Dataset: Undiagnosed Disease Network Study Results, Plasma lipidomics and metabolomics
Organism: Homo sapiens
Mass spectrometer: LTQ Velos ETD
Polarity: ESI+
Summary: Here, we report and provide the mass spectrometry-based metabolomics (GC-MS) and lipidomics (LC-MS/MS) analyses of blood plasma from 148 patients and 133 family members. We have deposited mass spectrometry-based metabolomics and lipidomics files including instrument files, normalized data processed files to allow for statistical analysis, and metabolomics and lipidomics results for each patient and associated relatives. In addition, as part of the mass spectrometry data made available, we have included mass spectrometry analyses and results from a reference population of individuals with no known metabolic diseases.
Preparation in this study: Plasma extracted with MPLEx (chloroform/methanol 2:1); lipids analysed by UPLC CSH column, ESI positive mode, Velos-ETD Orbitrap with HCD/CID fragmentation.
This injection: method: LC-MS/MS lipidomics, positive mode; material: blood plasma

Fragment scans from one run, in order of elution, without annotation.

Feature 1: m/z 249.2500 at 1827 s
mz: [118.1481,132.1370,231.1794]
relInt: [27.7,100.0,12.5]

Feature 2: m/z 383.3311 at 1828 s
mz: [123.0437,157.1058,163.2009,209.1835,211.1319,213.1895,223.1317,225.1709,235.2049,237.2436,239.2760,251.1710,253.2206,267.2204,271.3065,281.2209,295.1804,301.1839,309.2184,323.1638,324.2449,325.2314,327.1207,337.2378,341.2932,347.2789,365.2844,366.2380]
relInt: [8.7,8.8,8.5,7.7,6.0,4.9,5.7,5.0,5.0,5.5,9.1,6.2,16.0,8.4,5.4,6.1,17.2,11.2,13.2,29.6,6.6,13.5,25.9,8.6,5.8,8.3,100.0,7.0]

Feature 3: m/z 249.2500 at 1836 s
mz: [118.1252,132.1288,231.1226]
relInt: [29.3,100.0,12.3]

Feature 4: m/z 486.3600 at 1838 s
mz: [91.1263,123.0424,152.1373,215.9604,224.0220,236.2154,242.2951,244.2760,255.2345,274.1530,288.2908,334.9665,343.1318,355.0434,362.3387,364.9675,400.2964]
relInt: [72.8,100.0,62.5,75.0,67.6,59.7,80.0,66.2,73.2,77.0,68.7,63.8,96.9,73.8,71.7,85.4,64.2]

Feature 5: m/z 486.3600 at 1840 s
mz: [122.8473,252.2977,255.2328,284.3191,314.1711,323.3387,343.2207,354.3246,356.2552,370.2751,382.2219,396.2754,397.2664,398.2356,399.2675,400.0160,401.2392,404.0159,410.2664,412.2993,414.2692,423.3507,426.1760,427.1471,428.2141,441.3834,442.2251,445.0040,450.1824,451.2998,458.3591,468.2279,469.2734,477.7389,486.3578]
relInt: [1.6,1.3,2.2,1.7,1.8,1.4,1.4,1.5,1.4,2.3,1.6,1.6,1.8,3.4,43.8,2.0,6.7,1.6,2.1,2.4,1.4,1.8,11.0,3.6,8.0,1.6,1.8,1.4,4.5,7.5,1.6,33.1,27.6,3.9,100.0]

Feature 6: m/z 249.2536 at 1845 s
mz: [118.1282,132.1464,231.1483]
relInt: [28.3,100.0,12.2]

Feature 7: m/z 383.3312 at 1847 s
mz: [123.0306,137.0491,157.1789,163.1726,183.1725,195.1755,197.1287,211.0633,225.1931,239.2133,247.2278,251.0927,253.1308,271.1868,281.1881,283.2149,285.3266,295.1791,301.2820,309.2523,321.2581,323.1590,325.1803,327.1357,337.2423,341.2149,347.2563,365.2629,366.2838]
relInt: [9.4,8.0,6.1,7.5,5.7,5.3,5.0,6.3,4.8,6.7,10.4,10.1,11.2,6.1,6.9,5.3,4.9,22.3,12.9,9.7,5.5,29.6,14.1,30.5,6.1,7.5,10.4,100.0,8.8]

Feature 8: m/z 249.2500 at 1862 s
mz: [118.0923,132.1389,231.0989]
relInt: [26.2,100.0,13.1]

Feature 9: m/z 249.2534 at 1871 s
mz: [118.1305,132.1162,231.1436]
relInt: [30.0,100.0,11.7]

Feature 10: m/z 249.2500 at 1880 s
mz: [118.1093,132.1385,231.1433]
relInt: [27.5,100.0,13.1]

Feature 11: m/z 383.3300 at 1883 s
mz: [123.0473,137.0780,157.1736,163.1667,195.0786,197.1169,209.0555,211.1698,223.0294,225.1718,236.9694,239.2511,247.2293,251.1037,253.1693,271.2498,281.1861,283.3474,295.1454,301.2346,309.1634,323.2149,325.1880,327.0938,337.2068,341.3486,347.2151,365.2726,366.2472,383.3353]
relInt: [0.8,0.9,0.7,1.1,0.6,0.5,0.7,0.8,0.6,0.7,0.5,0.9,1.0,0.9,1.7,0.6,0.7,0.5,1.7,0.9,0.9,3.5,1.3,2.3,1.1,0.7,1.1,10.9,0.8,100.0]

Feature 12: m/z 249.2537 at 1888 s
mz: [118.0959,132.1179,189.1589,231.1637]
relInt: [31.3,100.0,3.1,13.9]

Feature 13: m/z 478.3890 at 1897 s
mz: [123.1358,279.3429,293.1884,321.2644,335.2592,347.3256,361.2923,365.3035,377.4132,379.2899,389.3525,391.2646,393.1239,394.1677,397.2825,401.3962,404.2796,415.3081,416.2666,417.4198,418.2564,419.1743,420.2707,421.3214,432.3951,433.2867,434.1650,435.2570,436.3055,442.3171,443.4017,459.5380,460.4072,461.3229,469.2782,478.3833]
relInt: [3.2,2.4,2.5,3.4,3.6,3.8,2.7,2.7,3.3,2.4,2.3,7.5,8.0,2.6,2.6,2.6,2.7,4.2,2.7,2.9,14.4,13.2,9.2,7.5,3.6,3.0,5.7,4.1,3.5,4.3,10.7,8.3,44.6,47.6,4.1,100.0]

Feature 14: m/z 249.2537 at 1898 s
mz: [118.1340,132.1359,189.1694,231.1580]
relInt: [27.5,100.0,3.3,10.4]

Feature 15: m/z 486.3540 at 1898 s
mz: [106.0497,116.9879,139.8399,255.7944,256.1234,283.2660,312.9397,343.1222,353.1653,457.9966]
relInt: [85.4,50.2,54.8,68.1,55.5,100.0,61.8,82.8,74.0,86.6]

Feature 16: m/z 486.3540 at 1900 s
mz: [253.1484,281.2714,283.2949,296.1599,300.3083,311.3523,313.3091,343.2273,353.9444,355.1916,360.3444,371.3247,382.3278,385.3253,388.0637,398.2711,399.2477,401.0925,408.3317,412.2838,423.0345,424.3280,426.1056,427.3506,428.2903,429.3294,441.4233,442.3181,443.2880,450.2315,451.2834,458.5045,467.3296,468.3218,469.2854,477.4439]
relInt: [4.5,3.7,5.8,3.4,5.0,5.7,3.8,4.8,5.0,3.9,4.6,4.0,4.9,4.6,3.8,8.7,100.0,23.4,3.4,4.4,5.6,3.6,24.2,11.5,16.4,3.7,5.6,10.8,3.4,7.5,13.9,3.5,5.2,61.2,64.0,6.6]

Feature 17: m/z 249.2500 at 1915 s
mz: [132.1490,231.1606]
relInt: [100.0,12.7]

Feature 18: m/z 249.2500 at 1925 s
mz: [118.0983,132.0950,231.1167]
relInt: [27.8,100.0,13.5]

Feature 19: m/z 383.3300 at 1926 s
mz: [123.0589,137.0279,157.1324,177.0937,179.0624,181.1289,209.1126,223.0998,225.2333,237.1025,239.2155,247.2378,253.1572,267.2097,281.2457,283.1045,295.1810,301.2245,309.3324,323.2193,325.1487,327.1351,337.2364,339.2004,341.2396,347.3315,365.2414,366.2183]
relInt: [6.2,7.4,9.0,5.4,5.3,5.3,5.7,5.1,5.1,5.9,6.8,7.9,18.6,6.4,5.4,5.1,16.2,12.1,6.0,27.9,10.7,23.5,11.3,7.7,5.3,5.4,100.0,9.0]

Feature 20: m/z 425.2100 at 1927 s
mz: [123.0170,137.0357,181.1737,209.1317,223.0287,233.1436,237.0960,239.2350,251.1159,253.1230,267.2104,279.1780,281.1924,293.0355,295.1727,309.2409,311.1368,323.1852,325.1556,335.2909,337.2172,343.2393,351.2274,353.2134,363.2957,365.1809,366.2969,367.1914,379.2455,381.1641,383.2776,389.1531,390.2725,406.2721,407.2606,408.3846]
relInt: [6.7,4.5,4.0,4.2,4.8,3.9,6.8,6.4,6.3,5.0,4.1,3.9,8.6,5.7,14.6,4.6,8.5,4.7,5.0,4.0,8.3,4.3,7.7,4.6,3.8,100.0,6.1,15.0,7.3,7.8,6.7,10.2,4.2,10.2,65.9,21.2]

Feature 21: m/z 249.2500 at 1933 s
mz: [118.1584,132.1431,231.1624]
relInt: [25.7,100.0,11.9]

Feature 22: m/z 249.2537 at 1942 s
mz: [118.1138,132.1232,231.1728]
relInt: [26.9,100.0,10.6]

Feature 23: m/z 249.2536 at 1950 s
mz: [118.1270,132.1428,231.1473]
relInt: [27.8,100.0,10.9]

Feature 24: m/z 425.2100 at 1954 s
mz: [123.1273,137.0380,181.1480,193.1924,197.1420,209.1623,221.1245,223.0833,237.1164,239.1386,251.1738,253.1689,267.1904,281.0806,293.0738,295.1563,307.1917,309.2570,311.1371,323.2107,325.2374,337.2528,343.1419,351.1324,364.4344,365.2338,366.2212,367.1282,369.1836,379.1006,381.3161,383.2560,389.2855,406.4040,407.3258,408.3171]
relInt: [9.5,5.9,4.6,5.3,4.4,4.6,4.3,6.9,8.6,5.5,7.1,9.0,7.2,9.6,7.0,18.1,4.3,7.4,8.4,8.1,5.9,15.1,8.1,9.8,6.7,100.0,8.0,16.6,5.2,8.2,6.8,7.4,7.1,10.4,70.8,25.3]

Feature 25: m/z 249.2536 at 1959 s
mz: [118.1004,132.1129,231.1212]
relInt: [27.7,100.0,11.5]

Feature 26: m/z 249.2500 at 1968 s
mz: [118.1208,132.1358,231.1861]
relInt: [27.2,100.0,12.6]

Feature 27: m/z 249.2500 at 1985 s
mz: [118.1456,132.1064,189.0856,231.1419]
relInt: [28.2,100.0,3.2,11.7]

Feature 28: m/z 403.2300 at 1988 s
mz: [283.3152,284.2971,329.1298,343.2182,361.2331,384.4627,385.3229,386.3433]
relInt: [100.0,31.0,34.3,5.5,4.4,5.2,21.3,5.1]

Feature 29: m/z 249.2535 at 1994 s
mz: [118.1213,132.1406,231.1413]
relInt: [26.2,100.0,11.9]

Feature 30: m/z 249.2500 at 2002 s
mz: [118.1132,132.1267,231.1461]
relInt: [28.8,100.0,11.5]

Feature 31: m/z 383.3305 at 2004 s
mz: [123.0506,137.1317,157.0553,163.2051,191.0705,197.1234,209.1298,223.1099,239.2516,247.2431,251.1283,253.1170,257.2904,267.1567,269.1863,271.1151,281.1395,295.2084,301.2595,309.1379,323.2802,325.2106,327.0919,337.2627,339.2929,347.2381,355.3402,365.2999,366.2668,383.3253]
relInt: [0.8,1.0,1.0,0.7,0.5,0.5,0.5,0.7,0.9,1.2,1.0,1.8,0.5,1.0,0.6,0.6,0.7,2.1,1.1,1.2,3.0,1.2,2.4,0.8,0.6,1.3,0.7,10.8,0.9,100.0]

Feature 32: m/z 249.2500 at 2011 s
mz: [118.1420,132.1421,231.1658]
relInt: [28.7,100.0,13.1]

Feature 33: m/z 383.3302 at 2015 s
mz: [123.0479,137.1288,157.1663,163.1794,181.1239,193.1752,197.1985,209.1383,211.1595,225.2359,239.1455,247.2915,251.1501,253.1303,257.2717,267.1339,271.3105,281.2531,295.1816,301.3140,309.2791,321.2778,323.1814,325.1856,327.0772,337.2921,339.2682,347.0891,365.3231,366.4145]
relInt: [8.2,8.5,8.7,6.9,5.6,5.6,5.4,6.2,5.0,6.0,7.8,10.8,6.9,13.6,5.4,5.3,5.7,6.1,20.9,10.5,9.9,5.1,35.7,14.1,26.8,11.5,5.9,6.1,100.0,7.0]

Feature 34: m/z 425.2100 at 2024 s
mz: [123.1474,175.1781,180.9382,193.1606,209.1803,223.1537,237.1463,239.2125,249.2539,251.2055,253.2017,267.1425,279.2129,281.2141,293.1576,295.1577,309.2389,311.2666,321.2717,323.3076,325.2733,337.2097,343.2545,351.2175,363.3274,365.2653,366.2944,367.3043,369.2746,379.3510,381.2679,383.3103,389.3357,406.3363,407.2963,408.3825]
relInt: [8.2,4.3,8.1,5.2,5.9,6.2,10.1,4.9,5.0,5.2,5.7,7.1,5.0,7.3,8.9,17.0,7.6,6.2,4.4,5.2,4.9,14.0,7.1,8.9,5.1,100.0,6.3,19.8,4.6,6.9,7.9,7.3,8.9,14.8,69.1,17.6]

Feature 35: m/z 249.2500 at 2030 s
mz: [118.1266,132.1187,231.1575]
relInt: [28.1,100.0,11.5]

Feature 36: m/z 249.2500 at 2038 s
mz: [118.1252,132.0854,231.1424]
relInt: [28.0,100.0,11.7]

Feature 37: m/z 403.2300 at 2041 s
mz: [283.2773,284.2780,329.1470,343.0545,345.2517,367.2299,384.3392,385.3331,386.2217]
relInt: [100.0,29.8,36.0,7.0,3.9,3.3,7.3,19.8,6.1]
